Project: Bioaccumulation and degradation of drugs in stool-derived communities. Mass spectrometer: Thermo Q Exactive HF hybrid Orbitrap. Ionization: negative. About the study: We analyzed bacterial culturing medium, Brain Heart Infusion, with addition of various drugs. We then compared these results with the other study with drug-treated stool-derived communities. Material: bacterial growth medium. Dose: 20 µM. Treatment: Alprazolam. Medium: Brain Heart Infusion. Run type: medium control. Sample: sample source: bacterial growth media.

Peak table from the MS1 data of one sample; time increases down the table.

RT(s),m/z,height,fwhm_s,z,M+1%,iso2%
121,530.239,2.3e5,3,-,-,-
121,388.209,2.3e5,5,-,-,-
121,468.246,2.0e5,5,-,-,-
121,98.035,1.6e5,2,-,-,-
121,557.258,1.5e5,3,-,-,-
121,625.303,5.1e5,3,1,32,-
121,367.105,4.5e5,4,1,13,-
121,411.108,2.0e5,3,-,-,-
121,372.157,3.6e5,4,1,22,-
121,354.141,2.7e5,5,-,-,-
121,143.034,2.3e5,6,-,-,-
121,78.779,1.5e5,6,-,-,-
121,258.052,1.4e5,3,-,-,-
121,366.109,1.3e5,5,-,-,-
122,357.165,1.4e6,3,1,16,-
122,340.224,1.2e6,9,1,20,-
122,306.157,8.1e5,2,-,-,-
122,279.148,4.2e5,3,-,-,-
122,60.793,4.0e5,3,-,-,-
122,458.263,3.9e5,2,-,-,-
122,343.096,3.6e5,3,-,-,-
122,60.792,3.3e5,3,-,-,-
122,244.169,3.1e5,3,-,-,-
122,397.209,2.9e5,11,-,-,-
122,690.384,2.9e5,3,1,25,-
122,299.034,2.8e5,3,-,-,-
122,112.963,2.5e5,6,-,-,-
122,199.181,2.5e5,2,-,-,-
122,248.023,2.2e5,5,-,-,-
122,306.167,2.1e5,3,-,-,-
122,311.159,2.0e5,3,-,-,-
122,406.235,1.7e5,4,1,32,-
122,450.236,1.4e5,5,-,-,-
122,214.083,1.4e6,3,-,-,-
122,582.315,3.5e5,2,1,27,-
122,377.229,2.7e5,3,-,-,-
122,195.113,2.2e5,3,-,-,-
122,150.055,1.7e5,2,-,-,-
122,418.256,1.6e5,2,-,-,-
122,289.104,1.3e5,3,-,-,-
123,346.141,4.6e5,3,1,14,-
123,399.261,2.3e5,3,-,-,-
124,283.120,1.4e6,2,1,18,-
124,887.469,7.4e5,4,1,53,15
124,376.225,7.3e5,3,-,-,-
124,61.987,4.5e5,2,-,-,-
124,247.039,4.1e5,3,-,-,-
124,390.167,2.9e5,3,-,-,-
124,496.314,1.7e5,3,-,-,-
124,230.103,1.4e6,3,1,13,-
124,266.115,6.1e5,3,1,13,-
124,235.120,4.8e5,2,-,-,-
124,216.930,3.8e5,5,-,-,-
124,329.126,3.4e5,2,-,-,-
124,344.097,2.8e5,3,-,-,-
124,212.093,2.3e5,3,-,-,-
124,413.277,1.7e5,6,-,-,-
124,333.029,1.4e5,4,-,-,-
124,226.862,1.4e6,2,-,-,-
124,144.909,9.4e5,2,-,-,-
124,246.848,2.5e5,3,-,-,-
124,225.865,2.4e5,2,-,-,-
124,439.140,2.1e5,3,-,-,-
124,268.032,2.1e5,5,-,-,-
124,187.941,1.7e5,16,-,-,-
124,143.901,1.5e5,3,-,-,-
124,324.791,1.3e5,2,-,-,-
125,231.932,8.6e5,22,-,-,-
125,634.326,7.4e5,4,1,38,12
125,322.072,6.4e5,3,1,12,-
125,192.077,5.7e5,3,1,11,-
125,240.099,4.8e5,2,-,-,-
125,412.209,4.8e5,2,-,-,-
125,306.157,3.6e5,2,-,-,-
125,575.204,3.4e5,3,1,32,-
125,211.082,3.1e5,3,-,-,-
125,80.964,2.8e5,3,-,-,-
125,352.163,2.6e5,2,-,-,-
125,523.124,2.6e5,3,-,-,-
125,332.114,1.9e5,2,-,-,-
125,373.069,1.5e6,3,1,16,-
125,467.080,1.2e6,2,1,16,-
125,519.159,1.2e6,3,1,29,8
125,165.076,6.1e5,3,-,-,-
125,295.053,4.3e5,3,1,14,38
125,421.137,3.1e5,2,1,24,-
125,487.187,1.8e5,3,-,-,-
125,125.024,1.8e5,3,-,-,-
125,358.083,1.6e5,2,-,-,-
126,173.056,1.2e6,3,1,7,-
126,316.167,1.2e6,2,1,18,-
126,267.092,8.8e5,2,1,9,-
126,113.035,7.6e5,4,-,-,-
126,537.240,2.9e5,2,-,-,-
126,391.149,2.3e5,2,-,-,-
126,215.086,2.0e5,6,-,-,-
126,145.991,1.8e5,4,-,-,-
126,313.098,1.7e5,2,-,-,-
126,588.308,1.5e5,3,-,-,-
126,391.221,1.3e5,3,-,-,-
126,509.237,5.2e5,2,1,23,-
126,143.046,3.7e5,3,-,-,-
126,442.218,3.4e5,3,1,21,-
126,404.114,3.1e5,3,-,-,-
126,364.201,2.3e5,3,-,-,-
126,763.372,1.9e5,2,-,-,-
126,191.001,1.6e5,3,-,-,-
127,375.121,2.6e5,2,-,-,-
127,539.268,1.9e5,3,-,-,-
127,527.157,1.7e5,2,-,-,-
127,225.052,1.6e5,6,-,-,-
127,324.094,1.5e5,4,-,-,-
127,498.258,1.4e5,3,-,-,-
127,685.361,1.4e5,2,1,47,-
127,558.225,1.3e5,3,-,-,-
127,441.236,1.1e6,3,1,20,5
127,303.050,2.8e5,2,-,-,-
127,493.188,2.7e5,2,-,-,-
127,412.134,2.3e5,3,-,-,-
127,535.155,1.6e5,2,-,-,-
127,477.212,1.6e5,2,1,44,-
127,188.035,1.3e5,3,-,-,-
127,488.215,1.3e5,3,-,-,-
127,245.114,1.0e6,4,1,15,-
127,259.130,9.2e5,5,1,13,-
127,234.101,6.7e5,2,-,-,-
127,378.143,6.1e5,2,-,-,-
127,61.987,5.7e5,4,-,-,-
127,116.928,4.0e5,12,-,-,-
127,671.306,3.7e5,3,1,34,-
127,153.066,3.6e5,2,-,-,-
127,264.076,3.1e5,2,-,-,-
127,309.121,1.9e5,2,-,-,-
127,443.179,1.8e5,3,-,-,-
127,285.157,1.8e5,2,-,-,-
127,454.232,1.7e5,3,-,-,-
127,135.030,1.5e5,3,-,-,-
127,501.185,1.4e5,2,-,-,-
127,125.035,1.4e5,3,-,-,-
127,330.113,1.4e5,2,-,-,-
128,342.167,1.1e6,3,1,19,-
128,261.055,7.3e5,3,-,-,-
128,358.181,4.4e5,6,1,18,-
128,211.028,3.2e5,18,-,-,-
128,100.003,3.0e5,4,-,-,-
128,392.220,2.8e5,3,-,-,-
128,348.193,2.5e5,3,-,-,-
128,281.125,2.2e5,3,-,-,-
128,429.218,2.0e5,3,1,37,-
128,385.246,2.0e5,3,-,-,-
128,361.137,1.6e5,3,-,-,-
128,587.330,1.6e5,3,-,-,-
128,440.201,1.6e5,4,-,-,-
128,692.401,1.5e5,2,-,-,-
128,445.185,1.4e5,2,-,-,-
128,314.184,1.4e6,2,1,13,-
128,139.984,1.2e6,3,-,-,-
128,264.088,3.9e5,3,1,13,-
128,203.067,2.7e5,6,-,-,-
128,476.261,1.3e5,2,-,-,-
128,141.980,1.3e5,2,-,-,-
129,295.112,8.6e5,3,1,16,-
129,219.008,4.7e5,3,-,-,-
129,526.234,4.1e5,3,-,-,-
129,322.131,3.9e5,2,1,20,-
129,317.136,1.8e5,3,-,-,-
129,362.209,1.7e5,2,-,-,-
129,128.959,1.4e5,14,-,-,-
129,437.277,1.1e6,6,1,25,-
129,302.151,6.5e5,2,-,-,-
129,195.114,2.1e5,2,-,-,-
129,415.220,1.8e5,4,-,-,-
129,678.384,1.6e5,3,-,-,-
130,344.146,8.1e5,3,1,14,-
130,424.184,4.3e5,3,-,-,-
130,477.272,3.1e5,3,-,-,-
130,439.209,2.3e5,3,-,-,-
130,536.262,1.8e5,1,-,-,-
130,183.092,1.5e5,2,-,-,-
130,296.100,5.6e5,2,-,-,-
130,428.202,3.1e5,3,-,-,-
130,367.163,2.3e5,2,-,-,-
130,552.268,2.3e5,2,-,-,-
130,603.266,2.2e5,2,-,-,-
130,522.330,2.0e5,4,1,29,-
130,333.029,1.9e5,2,-,-,-
130,470.214,1.4e5,3,-,-,-
130,461.162,1.4e5,2,-,-,-
130,360.195,6.0e5,4,1,19,-
130,233.172,4.3e5,2,-,-,-
130,463.268,2.7e5,2,-,-,-
130,343.149,2.6e5,2,-,-,-
130,579.352,2.5e5,2,-,-,-
130,383.194,2.1e5,11,-,-,-
130,399.262,1.8e5,4,-,-,-
130,431.231,1.6e5,5,-,-,-
130,535.278,1.6e5,2,-,-,-
131,396.172,2.2e5,3,-,-,-
131,151.060,4.8e5,3,-,-,-
131,197.066,4.2e5,3,-,-,-
131,219.089,2.2e5,3,-,-,-
131,255.065,2.2e5,2,-,-,-
132,207.836,1.5e6,2,-,-,-
132,205.839,1.5e6,2,-,-,-
132,193.815,9.5e5,3,-,-,-
132,209.833,5.1e5,2,-,-,-
132,228.088,4.0e5,4,-,-,-
132,215.868,3.8e5,2,-,-,-
132,486.203,3.8e5,2,-,-,-
132,256.822,3.4e5,2,-,-,-
132,125.872,3.2e5,3,-,-,-
132,133.015,3.2e5,3,-,-,-
132,397.246,3.0e5,6,-,-,-
132,258.819,3.0e5,2,-,-,-
132,257.151,2.6e5,2,-,-,-
132,401.204,1.9e5,3,-,-,-
132,317.007,1.4e5,12,-,-,-
132,127.869,1.3e5,3,-,-,-
132,376.152,1.4e6,2,-,-,-
132,188.015,1.3e6,3,-,-,-
132,180.066,1.0e6,3,-,-,-
132,259.049,7.8e5,2,-,-,-
132,545.284,7.7e5,3,1,27,-
132,344.219,7.0e5,3,-,-,-
132,227.049,6.4e5,4,-,-,-
132,92.927,6.3e5,5,-,-,-
132,221.024,4.9e5,3,-,-,-
132,205.073,4.5e5,2,-,-,-
132,426.236,4.4e5,2,-,-,-
132,412.173,4.4e5,4,-,-,-
132,98.798,4.2e5,2,-,-,-
132,302.162,4.0e5,2,-,-,-
132,201.088,3.5e5,3,-,-,-
132,98.800,3.5e5,2,-,-,-
132,221.903,3.4e5,3,-,-,-
132,353.147,3.3e5,2,-,-,-
132,473.254,3.2e5,3,-,-,-
132,435.238,2.8e5,2,-,-,-
132,214.072,2.8e5,8,-,-,-
132,192.033,2.7e5,3,-,-,-
132,295.052,2.7e5,2,-,-,-
132,172.842,2.6e5,3,-,-,-
132,174.839,2.5e5,3,-,-,-
132,262.072,2.4e5,2,-,-,-
132,188.092,2.3e5,4,-,-,-
132,151.039,2.2e5,3,-,-,-
132,315.156,2.0e5,7,-,-,-
132,285.000,1.9e5,5,-,-,-
132,353.112,1.8e5,3,-,-,-
132,462.213,1.7e5,2,-,-,-
132,226.120,1.6e5,2,-,-,-
132,197.056,1.5e5,5,-,-,-
132,394.158,1.5e5,2,-,-,-
132,287.115,1.4e5,2,-,-,-
132,448.149,1.4e5,2,-,-,-
133,166.832,1.5e6,5,-,-,-
133,161.842,1.5e6,5,-,-,-
133,402.118,1.4e6,2,-,-,-
133,256.119,1.4e6,3,1,11,-
133,302.151,1.4e6,2,1,17,-
133,463.197,1.2e6,2,1,23,30
133,427.220,1.2e6,2,-,-,-
133,227.104,1.0e6,3,-,-,-
133,116.071,8.9e5,13,-,-,-
133,166.017,8.9e5,2,-,-,-
133,380.196,8.7e5,2,-,-,-
133,592.291,8.0e5,2,-,-,-
133,197.012,7.6e5,5,-,-,-
133,266.091,7.2e5,3,-,-,-
133,360.133,6.6e5,2,-,-,-
133,374.115,6.3e5,2,-,-,-
133,272.125,6.2e5,2,-,-,-
133,338.128,6.2e5,2,-,-,-
133,338.138,6.0e5,2,-,-,-
133,300.157,5.9e5,3,-,-,-
133,230.067,5.5e5,3,-,-,-
133,324.157,5.4e5,6,-,-,-
133,230.153,5.4e5,3,-,-,-
133,370.154,4.6e5,5,-,-,-
133,505.195,4.1e5,2,-,-,-
133,94.924,4.1e5,5,-,-,-
133,254.016,3.8e5,2,-,-,-
133,246.098,3.8e5,5,-,-,-
133,301.070,3.6e5,2,-,-,-
133,308.102,3.6e5,2,-,-,-
133,602.331,3.5e5,3,-,-,-
133,292.096,3.5e5,2,-,-,-
133,483.246,3.5e5,5,-,-,-
133,594.289,3.4e5,2,-,-,-
133,333.131,3.4e5,3,-,-,-
133,469.231,3.3e5,3,-,-,-
133,359.147,3.2e5,2,-,-,-
133,289.141,3.1e5,3,-,-,-
133,382.193,3.1e5,2,-,-,-
133,164.874,3.1e5,3,-,-,-
133,413.204,2.9e5,4,-,-,-
133,301.141,2.8e5,3,-,-,-
133,226.108,2.8e5,2,-,-,-
133,293.091,2.7e5,2,-,-,-
133,215.140,2.7e5,3,-,-,-
133,348.193,2.7e5,3,-,-,-
133,320.125,2.6e5,3,-,-,-
133,261.046,2.6e5,2,-,-,-
133,154.868,2.5e5,5,-,-,-
133,322.111,2.5e5,2,-,-,-
133,164.798,2.5e5,3,-,-,-
133,302.066,2.3e5,3,-,-,-
133,336.133,2.3e5,4,-,-,-
133,250.039,2.1e5,2,-,-,-
133,368.048,2.0e5,2,-,-,-
133,468.247,2.0e5,4,-,-,-
133,241.083,1.9e5,4,-,-,-
133,66.283,1.8e5,3,-,-,-
133,414.180,1.8e5,4,-,-,-
133,66.284,1.8e5,3,-,-,-
133,415.163,1.8e5,2,-,-,-
133,199.799,1.7e5,4,-,-,-
133,254.151,1.6e5,3,-,-,-
133,233.060,1.5e5,5,-,-,-
133,212.033,1.5e5,2,-,-,-
133,454.231,1.3e5,6,-,-,-
133,96.969,1.4e6,2,-,-,-
133,127.025,1.0e6,2,-,-,-
133,687.421,9.9e5,3,1,37,-
133,155.865,9.8e5,5,-,-,-
133,177.040,9.1e5,5,-,-,-
133,230.115,8.2e5,3,-,-,-
133,210.931,7.9e5,2,-,-,-
133,185.165,5.8e5,3,-,-,-
133,183.015,5.5e5,3,-,-,-
133,116.017,5.4e5,2,-,-,-
133,429.182,5.2e5,4,-,-,-
133,482.299,5.0e5,2,-,-,-
133,234.044,4.9e5,3,-,-,-
133,407.113,4.8e5,2,-,-,-
133,132.946,4.8e5,3,-,-,-
133,274.141,3.8e5,2,-,-,-
133,227.033,3.8e5,3,-,-,-
133,285.146,3.0e5,3,-,-,-
133,236.929,2.8e5,3,-,-,-
133,168.832,2.8e5,2,-,-,-
133,285.076,2.7e5,3,-,-,-
133,384.169,2.7e5,2,-,-,-
133,301.196,2.7e5,3,-,-,-
133,407.207,2.6e5,3,-,-,-
133,310.118,2.4e5,2,-,-,-
133,551.284,2.4e5,2,-,-,-
133,268.088,2.3e5,3,-,-,-
133,255.035,2.3e5,2,-,-,-
133,320.135,2.3e5,3,-,-,-
133,269.037,2.3e5,3,-,-,-
133,504.223,2.1e5,3,-,-,-
133,83.530,1.9e5,3,-,-,-
133,708.358,1.9e5,3,-,-,-
133,74.536,1.8e5,3,-,-,-
133,83.529,1.8e5,3,-,-,-
133,74.535,1.8e5,3,-,-,-
133,295.106,1.5e5,3,-,-,-
133,132.029,1.5e5,3,-,-,-
133,479.264,1.4e5,6,-,-,-
133,417.218,9.5e5,2,-,-,-
133,453.195,6.1e5,3,-,-,-
133,316.151,4.5e5,4,-,-,-
133,159.845,4.0e5,4,-,-,-
133,174.946,3.2e5,3,-,-,-
133,264.099,2.9e5,3,-,-,-
133,651.326,2.7e5,3,-,-,-
133,164.796,2.4e5,5,-,-,-
133,371.230,2.1e5,3,-,-,-
133,185.031,1.7e5,5,-,-,-
133,132.071,1.6e5,2,-,-,-
133,213.088,1.4e5,6,-,-,-
133,315.075,1.3e5,2,-,-,-
133,323.125,1.3e5,4,-,-,-
134,290.139,7.5e5,2,-,-,-
134,326.115,5.2e5,3,-,-,-
134,372.144,4.5e5,3,-,-,-
134,319.094,3.2e5,4,-,-,-
134,328.113,2.8e5,1,-,-,-
134,270.146,2.6e5,3,-,-,-
134,135.894,2.5e5,5,-,-,-
134,360.178,2.0e5,4,-,-,-
134,219.008,1.8e5,2,-,-,-
134,170.833,1.6e5,3,-,-,-
134,172.957,1.5e5,3,-,-,-
134,70.945,7.1e5,3,-,-,-
134,368.102,7.1e5,3,1,24,32
134,327.135,5.7e5,3,-,-,-
134,72.942,5.5e5,3,-,-,-
134,332.126,5.4e5,3,-,-,-
134,195.976,4.1e5,2,-,-,-
134,279.099,3.3e5,3,-,-,-
134,193.979,3.0e5,2,-,-,-
134,374.141,1.8e5,2,-,-,-
135,82.971,1.2e6,3,-,-,-
135,329.127,1.1e6,3,1,24,33
135,142.972,4.9e5,3,-,-,-
135,140.975,4.6e5,3,-,-,-
135,87.972,3.4e5,3,-,-,-
135,89.969,3.1e5,2,-,-,-
